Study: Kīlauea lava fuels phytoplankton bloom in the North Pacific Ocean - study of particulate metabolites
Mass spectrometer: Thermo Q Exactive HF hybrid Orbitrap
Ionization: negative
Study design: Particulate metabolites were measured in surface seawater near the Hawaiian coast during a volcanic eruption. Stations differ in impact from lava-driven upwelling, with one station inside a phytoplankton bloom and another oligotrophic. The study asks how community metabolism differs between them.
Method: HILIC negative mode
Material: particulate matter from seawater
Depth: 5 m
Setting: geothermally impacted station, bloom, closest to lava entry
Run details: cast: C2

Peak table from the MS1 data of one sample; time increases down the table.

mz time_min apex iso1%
60.9829 11.34 3.7e5 -
87.0076 11.34 9.9e4 -
89.0233 11.34 8.7e4 -
157.0500 11.34 6.3e4 -
98.0237 11.34 5.9e4 -
211.9311 11.36 1.0e5 -
294.0231 11.36 8.1e4 -
212.9283 11.36 6.1e4 -
228.0701 11.36 6.1e4 -
61.1146 11.38 3.2e5 -
61.0169 11.38 2.5e5 -
79.9562 11.38 1.4e5 -
211.2820 11.38 5.7e4 -
114.9352 11.39 3.4e5 -
211.0376 11.39 1.6e5 -
259.0415 11.39 1.2e5 -
61.0092 11.39 1.1e5 -
60.9737 11.39 1.0e5 -
227.7784 11.39 9.7e4 -
181.9655 11.39 7.5e4 -
283.6296 11.39 5.0e4 -
258.9213 11.41 6.8e4 -
199.1700 11.41 5.4e4 -
292.8917 11.41 4.1e4 -
129.0184 11.42 2.9e5 -
60.8707 11.42 2.4e5 -
312.9089 11.42 7.2e4 -
85.0284 11.44 1.3e5 -
166.0500 11.44 6.6e4 -
184.8936 11.44 4.7e4 -
189.0766 11.46 7.4e4 -
195.9055 11.46 6.0e4 -
206.1631 11.46 4.0e4 -
61.0274 11.47 1.2e5 -
148.1125 11.47 4.6e4 -
114.9352 11.49 3.0e5 -
256.8909 11.49 6.8e4 -
133.0174 11.49 6.7e4 -
366.8873 11.49 4.7e4 -
321.0499 11.50 1.7e5 -
211.7864 11.50 5.6e4 -
140.9647 11.50 5.6e4 -
173.9569 11.52 9.5e4 -
96.9590 11.52 7.7e4 -
151.0393 11.52 5.4e4 -
95.9791 11.54 2.4e5 -
96.9764 11.55 1.6e5 -
287.9120 11.55 1.0e5 -
165.0400 11.55 4.0e4 -
154.9466 11.57 3.4e5 -
146.0644 11.57 5.1e4 -
82.9530 11.58 6.2e4 -
92.9588 11.60 2.2e5 -
336.8992 11.60 7.9e4 -
159.0656 11.62 1.1e5 -
88.0029 11.62 1.0e5 -
396.1092 11.62 6.8e4 -
262.1028 11.62 6.8e4 -
355.1543 11.63 1.3e5 -
60.9742 11.63 1.0e5 -
227.7771 11.63 1.0e5 -
233.9244 11.63 9.3e4 -
60.9790 11.63 7.5e4 -
77.9685 11.63 6.2e4 -
218.9853 11.63 5.7e4 -
212.8345 11.63 4.1e4 -
387.1162 11.65 1.3e5 -
416.1455 11.65 1.2e5 -
434.0707 11.65 1.2e5 -
127.0503 11.65 8.5e4 -
72.9920 11.65 7.7e4 -
393.1283 11.65 7.4e4 -
399.1552 11.66 2.7e5 -
96.9763 11.66 1.7e5 -
432.0727 11.66 1.4e5 -
375.1319 11.66 6.6e4 -
130.8883 11.66 5.3e4 -
390.1199 11.68 3.6e5 -
237.1246 11.68 2.0e5 -
256.2366 11.68 1.8e5 -
268.9019 11.68 1.1e5 -
241.0119 11.68 1.1e5 -
375.1192 11.68 1.0e5 -
280.1038 11.68 7.4e4 -
233.1547 11.68 7.0e4 -
288.9094 11.69 2.9e5 -
364.8899 11.69 8.5e4 -
78.9657 11.69 6.1e4 -
330.9195 11.69 5.0e4 -
363.0790 11.69 4.2e4 -
331.1156 11.71 1.3e5 -
131.0453 11.71 1.1e5 -
255.8224 11.71 8.2e4 -
61.0269 11.73 1.6e5 -
287.1254 11.73 8.8e4 -
310.9026 11.73 5.9e4 -
234.9218 11.74 7.8e4 -
172.8299 11.74 5.9e4 -
116.8989 11.76 5.8e4 -
60.9740 11.77 9.9e4 -
